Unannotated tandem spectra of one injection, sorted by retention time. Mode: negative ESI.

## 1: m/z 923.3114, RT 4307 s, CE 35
552.3157 / 8
568.2433 / 14
712.2787 / 9
727.2239 / 28
728.1615 / 71
729.9532 / 14
747.2231 / 12
748.2166 / 49
782.3253 / 23
875.5460 / 7
876.2608 / 68
888.3062 / 12
905.8125 / 20
906.4272 / 100

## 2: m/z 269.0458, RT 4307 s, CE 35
148.9703 / 26
150.9917 / 14
159.0928 / 7
181.0548 / 10
183.0899 / 14
197.1134 / 5
201.1015 / 22
210.1814 / 3
223.0865 / 5
224.0278 / 5
225.1460 / 100
227.0173 / 18
240.9856 / 10
251.2364 / 12

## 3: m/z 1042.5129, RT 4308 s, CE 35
306.0901 / 100
674.3147 / 7
720.8041 / 15
721.4758 / 6
907.2311 / 9
924.1617 / 6
965.8992 / 4
979.5352 / 9
980.3525 / 23
983.5369 / 7
992.6432 / 4
998.8370 / 8
1007.9597 / 6
1024.3059 / 28

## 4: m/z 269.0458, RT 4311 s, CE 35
149.0256 / 24
151.0447 / 12
159.1352 / 5
181.1871 / 7
183.0369 / 6
184.9997 / 5
197.1005 / 5
201.0349 / 24
207.0124 / 5
224.0469 / 12
225.0706 / 100
226.1676 / 6
227.1646 / 13
251.1932 / 10

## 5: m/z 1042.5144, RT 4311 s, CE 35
306.0331 / 100
576.2114 / 11
695.4583 / 3
702.2053 / 8
721.2454 / 5
769.5283 / 2
921.5189 / 5
955.2546 / 14
962.6062 / 6
980.5654 / 9
983.6874 / 28
992.3513 / 11
999.4451 / 8
1024.1611 / 49

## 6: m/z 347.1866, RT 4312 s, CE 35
257.1127 / 4
259.2860 / 2
301.3361 / 3
303.2903 / 100

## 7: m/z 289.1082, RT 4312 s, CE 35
189.2219 / 4
199.2102 / 7
201.0614 / 74
217.2190 / 87
227.1366 / 25
245.1355 / 100
271.2765 / 9

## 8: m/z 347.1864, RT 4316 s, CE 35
257.2399 / 4
301.2322 / 2
303.1746 / 100
329.1471 / 3

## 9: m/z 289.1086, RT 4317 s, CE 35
189.1736 / 4
199.2398 / 9
201.0820 / 77
217.1335 / 82
227.1023 / 27
245.1162 / 100
271.1537 / 7

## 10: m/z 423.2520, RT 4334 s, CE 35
255.2489 / 100

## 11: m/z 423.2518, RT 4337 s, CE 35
255.2401 / 100

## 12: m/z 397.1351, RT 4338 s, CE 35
124.9875 / 10
143.0346 / 24
161.0012 / 33
235.1203 / 100
245.0504 / 11
277.0130 / 18
287.1563 / 12
305.1463 / 25
323.0338 / 16
336.9434 / 13
352.9399 / 21
361.2931 / 52
377.3847 / 10
379.1506 / 57

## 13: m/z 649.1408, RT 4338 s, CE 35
397.1709 / 3
415.0694 / 3
589.1639 / 2
605.1190 / 100
606.3989 / 4
630.9620 / 4

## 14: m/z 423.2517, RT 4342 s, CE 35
255.2320 / 100

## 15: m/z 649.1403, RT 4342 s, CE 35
589.3275 / 5
605.1311 / 100
631.2967 / 3

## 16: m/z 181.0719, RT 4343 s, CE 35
59.0472 / 5
71.0020 / 6
73.0026 / 3
84.9996 / 4
89.0026 / 28
100.9267 / 41
112.9068 / 11
114.9638 / 4
118.8819 / 35
131.0137 / 18
142.9930 / 12
149.0249 / 12
160.9796 / 7
163.1312 / 100

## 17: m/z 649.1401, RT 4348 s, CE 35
471.5742 / 2
603.1517 / 2
605.1475 / 100
605.9920 / 3
612.7275 / 5
631.4135 / 3

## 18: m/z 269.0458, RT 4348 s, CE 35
148.9378 / 22
151.0609 / 10
159.0111 / 5
181.1228 / 12
183.0743 / 11
185.0419 / 6
197.0918 / 16
201.1318 / 19
224.1340 / 9
225.0224 / 100
226.1319 / 7
227.1176 / 15
241.1440 / 5
251.0693 / 17

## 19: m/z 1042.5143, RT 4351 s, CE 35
306.1685 / 100
325.3214 / 9
595.0978 / 7
711.3699 / 9
721.3291 / 5
752.4808 / 18
808.6461 / 31
852.0117 / 17
923.5217 / 10
927.1715 / 23
932.1931 / 13
980.9316 / 11
985.0898 / 8
1024.3792 / 33

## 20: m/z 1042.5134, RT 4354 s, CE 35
306.1488 / 100
339.3994 / 3
443.0327 / 3
562.0564 / 14
637.9866 / 9
751.2491 / 22
896.7942 / 14
937.7800 / 11
980.4238 / 31
997.9497 / 9
1024.2091 / 78

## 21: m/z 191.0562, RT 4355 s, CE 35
70.8924 / 6
84.9707 / 82
86.9377 / 20
92.9292 / 56
99.0027 / 5
109.0010 / 25
111.0173 / 54
115.1043 / 4
127.0190 / 100
136.9960 / 6
146.9589 / 13
155.0960 / 12
171.0254 / 38
172.9439 / 79

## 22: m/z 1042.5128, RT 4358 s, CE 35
306.1385 / 100
513.0044 / 3
544.2057 / 6
712.4558 / 6
893.2172 / 7
912.2782 / 4
923.8801 / 4
962.1506 / 3
980.1985 / 8
981.4236 / 4
998.4011 / 6
1023.8101 / 10
1024.4818 / 26

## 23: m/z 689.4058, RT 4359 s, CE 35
278.0737 / 14
509.1449 / 15
556.7158 / 21
580.8221 / 97
581.6545 / 44
591.2110 / 46
605.1157 / 100
613.0573 / 34
615.1392 / 18
643.0721 / 93
644.7070 / 59
645.3375 / 20
670.8155 / 19
671.5004 / 23

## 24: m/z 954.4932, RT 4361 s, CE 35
307.1132 / 5
325.1497 / 33
543.2017 / 10
544.2179 / 6
561.2632 / 9
587.2269 / 8
692.4363 / 6
806.4415 / 6
823.4009 / 48
849.4312 / 79
867.3477 / 100
893.3068 / 7
910.3478 / 56
936.4763 / 78

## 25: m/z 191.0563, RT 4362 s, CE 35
71.0047 / 5
84.9831 / 80
86.9995 / 22
92.9239 / 42
109.0052 / 23
111.0636 / 43
115.0329 / 5
126.8867 / 100
137.1272 / 8
146.9766 / 23
152.9282 / 7
155.0443 / 11
171.1044 / 35
173.0777 / 97

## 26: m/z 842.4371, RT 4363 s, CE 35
261.2893 / 6
264.2627 / 16
278.1894 / 3
280.3505 / 3
356.2327 / 8
374.1935 / 23
592.4033 / 23
610.2468 / 100
758.4761 / 21
776.3767 / 35
780.0966 / 7
812.5882 / 3
824.0255 / 5
824.6367 / 3

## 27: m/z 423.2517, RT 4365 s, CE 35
255.2597 / 100

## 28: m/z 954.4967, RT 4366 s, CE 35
307.3184 / 8
308.2718 / 7
325.1392 / 47
543.3335 / 15
561.2408 / 14
587.0840 / 3
692.3372 / 4
823.4091 / 25
835.5167 / 3
849.4681 / 58
867.3677 / 100
893.5494 / 13
910.4464 / 40
936.3303 / 67

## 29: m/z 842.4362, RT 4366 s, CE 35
249.1893 / 9
264.1957 / 10
280.1165 / 10
290.2205 / 12
356.2712 / 14
374.2083 / 23
592.2767 / 37
610.2784 / 100
680.2125 / 8
758.3953 / 28
776.3922 / 46
810.1870 / 11
823.4128 / 10
824.3881 / 9

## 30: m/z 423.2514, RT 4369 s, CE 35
255.2580 / 100

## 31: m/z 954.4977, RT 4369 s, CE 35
308.2223 / 10
325.3360 / 36
543.3137 / 17
544.4047 / 4
561.3154 / 11
569.2100 / 6
674.3399 / 8
692.3060 / 5
823.5287 / 22
849.4197 / 65
867.4554 / 100
893.5426 / 10
910.4349 / 35
936.4321 / 92

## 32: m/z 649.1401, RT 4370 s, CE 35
313.1273 / 4
413.2176 / 2
565.1791 / 3
589.2309 / 11
602.4647 / 2
605.1816 / 100
606.2334 / 2
607.0001 / 4
630.3743 / 3

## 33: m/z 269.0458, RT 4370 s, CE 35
148.9598 / 32
150.9846 / 16
159.0470 / 3
181.0040 / 10
183.0403 / 12
195.1266 / 4
200.9882 / 24
202.0124 / 3
213.2248 / 5
225.0908 / 100
226.2850 / 12
227.0938 / 20
241.0357 / 9
251.2243 / 15

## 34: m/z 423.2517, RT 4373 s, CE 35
255.2661 / 100

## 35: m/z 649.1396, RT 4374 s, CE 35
550.3102 / 3
562.3348 / 2
568.8504 / 2
589.3995 / 6
602.9416 / 3
605.1973 / 100
629.0338 / 2
630.4239 / 2

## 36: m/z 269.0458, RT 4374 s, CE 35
148.9715 / 36
150.9069 / 18
180.0534 / 4
181.0567 / 11
183.1628 / 15
197.1892 / 11
201.1025 / 31
223.9437 / 5
225.1507 / 100
226.1815 / 9
227.0795 / 15
228.0599 / 5
240.9420 / 7
251.1849 / 22

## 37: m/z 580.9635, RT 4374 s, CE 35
281.1555 / 4
381.1850 / 3
493.3781 / 23
534.0778 / 2
537.3159 / 100
563.3505 / 3

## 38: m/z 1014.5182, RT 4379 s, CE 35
287.9271 / 9
306.0255 / 100
683.7860 / 7
706.8937 / 6
807.9978 / 5
862.3741 / 10
896.5311 / 16
903.9923 / 4
929.6105 / 4
952.5796 / 12
954.2319 / 24
970.2222 / 9
982.2832 / 7
996.3308 / 28

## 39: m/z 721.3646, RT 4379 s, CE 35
248.2040 / 6
255.2328 / 30
397.2002 / 20
468.3631 / 6
483.3912 / 16
484.4172 / 26
485.4637 / 6
612.9096 / 7
632.0900 / 5
675.1180 / 100
677.2941 / 6
682.2812 / 6
702.9138 / 12
703.6620 / 5

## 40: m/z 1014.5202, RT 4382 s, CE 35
306.1494 / 100
628.9121 / 2
674.9629 / 5
684.8069 / 5
738.4631 / 3
773.5050 / 2
853.1888 / 7
896.6416 / 4
909.5664 / 5
952.6226 / 11
954.7406 / 5
970.1395 / 5
995.3065 / 3
996.0778 / 12

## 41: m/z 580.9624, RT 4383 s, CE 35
281.0110 / 6
331.1616 / 9
381.1007 / 6
447.2501 / 3
493.3206 / 38
533.4362 / 3
534.1943 / 4
535.5067 / 3
536.6495 / 7
537.3226 / 100
544.3631 / 3
560.9366 / 3
562.4556 / 4
563.3647 / 5

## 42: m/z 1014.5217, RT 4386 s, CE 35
288.1483 / 8
306.1193 / 100
615.7980 / 4
807.4253 / 4
821.9890 / 11
885.2518 / 4
896.4479 / 4
904.4484 / 3
952.5273 / 12
954.4875 / 24
964.5718 / 6
969.2795 / 4
970.2458 / 9
996.1781 / 13

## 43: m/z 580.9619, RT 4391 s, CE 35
168.9599 / 9
219.1130 / 6
272.3112 / 7
280.9813 / 22
318.9551 / 22
330.9879 / 30
381.2038 / 17
493.3737 / 61
534.0545 / 26
535.2074 / 27
536.7585 / 42
537.3665 / 100
562.3248 / 11
563.2374 / 14

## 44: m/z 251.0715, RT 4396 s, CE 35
145.0145 / 10
149.0229 / 11
151.0052 / 8
172.9815 / 11
179.2055 / 26
206.1726 / 80
207.1568 / 100
208.1244 / 37
209.0069 / 16
221.9129 / 71
223.0573 / 82
232.1485 / 34
233.1257 / 13

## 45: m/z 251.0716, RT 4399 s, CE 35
116.9881 / 12
149.0768 / 16
181.1923 / 7
206.2522 / 46
207.2057 / 54
208.1088 / 85
222.1450 / 52
223.1008 / 100
232.1118 / 13
232.9299 / 8

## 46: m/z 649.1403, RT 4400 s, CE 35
273.1782 / 2
417.2134 / 3
605.2261 / 100
612.8992 / 2
632.4620 / 2

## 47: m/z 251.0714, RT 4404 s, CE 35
206.1606 / 18
207.0980 / 100
208.1667 / 79
209.1694 / 16
222.0778 / 61
223.1342 / 97

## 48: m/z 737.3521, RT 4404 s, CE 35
251.1562 / 100
484.2656 / 3
587.3587 / 5
605.4020 / 4
677.2759 / 8
693.3703 / 2
695.4817 / 2
719.3635 / 2

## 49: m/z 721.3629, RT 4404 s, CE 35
255.1719 / 2
397.2094 / 16
415.1732 / 5
483.3672 / 3
484.3309 / 2
674.5417 / 10
675.2672 / 100

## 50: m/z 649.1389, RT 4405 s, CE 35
559.1873 / 3
605.1624 / 100

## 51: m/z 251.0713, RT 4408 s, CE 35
148.9702 / 10
179.0885 / 16
180.0925 / 8
207.1630 / 88
208.1172 / 55
209.1344 / 19
222.0679 / 59
223.1527 / 100
224.1821 / 18

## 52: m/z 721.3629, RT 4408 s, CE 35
397.2363 / 16
675.1171 / 100

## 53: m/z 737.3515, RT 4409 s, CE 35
251.0357 / 100
252.0744 / 49
555.9437 / 15
587.4898 / 34
589.2493 / 17
630.8513 / 29
662.8188 / 22
678.3235 / 33
690.9724 / 14
692.3081 / 25
701.7853 / 38
702.3948 / 17
711.5688 / 21
720.5895 / 15

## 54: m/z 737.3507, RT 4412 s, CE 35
251.1736 / 100
269.0980 / 2
401.4769 / 4
485.3396 / 3
587.2039 / 4
639.6157 / 3
668.5650 / 2
677.2697 / 5
695.2164 / 7

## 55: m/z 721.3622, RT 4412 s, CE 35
391.2025 / 9
392.3563 / 5
397.1773 / 7
398.1703 / 8
469.4716 / 16
471.0802 / 7
483.3221 / 6
484.1384 / 12
588.2675 / 9
648.3929 / 6
675.4258 / 93
676.3183 / 100
703.6331 / 6
704.4219 / 7

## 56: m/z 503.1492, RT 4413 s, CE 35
251.1067 / 59
271.2535 / 23
299.1050 / 25
305.1850 / 17
322.8901 / 17
327.3320 / 20
341.2880 / 19
343.1538 / 27
355.0581 / 17
359.1347 / 17
459.3781 / 21
461.2909 / 23
485.3430 / 47
488.1305 / 100

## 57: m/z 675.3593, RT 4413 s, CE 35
235.1340 / 6
277.2772 / 4
287.1508 / 3
305.1997 / 7
397.1554 / 100
415.1694 / 33

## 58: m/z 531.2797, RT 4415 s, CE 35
235.1071 / 2
249.1891 / 77
253.0949 / 11
485.0693 / 100

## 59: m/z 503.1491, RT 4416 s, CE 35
159.0488 / 5
251.0655 / 100
299.1682 / 9
341.1349 / 6
367.0822 / 8
399.1671 / 7
415.3099 / 10
443.5098 / 8
457.1758 / 19
458.3905 / 15
459.2336 / 8
485.2387 / 32
488.0719 / 15
489.4577 / 5

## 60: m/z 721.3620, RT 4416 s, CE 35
391.1497 / 4
392.1892 / 4
397.2892 / 8
398.1700 / 4
465.3495 / 4
469.2406 / 6
470.4560 / 4
588.2877 / 3
626.4081 / 3
675.1584 / 49
676.0858 / 100
678.3445 / 6
703.7529 / 3
705.0423 / 2

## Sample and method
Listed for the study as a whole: Petroselinum crispum, blank sample
Mass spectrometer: LTQ-FT (Thermo Fisher Scientific)
Run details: treatment: greenhouse grown; organism: Petroselinum crispum; cultivar: Paramount
Project: LC-MS analysis of parsley
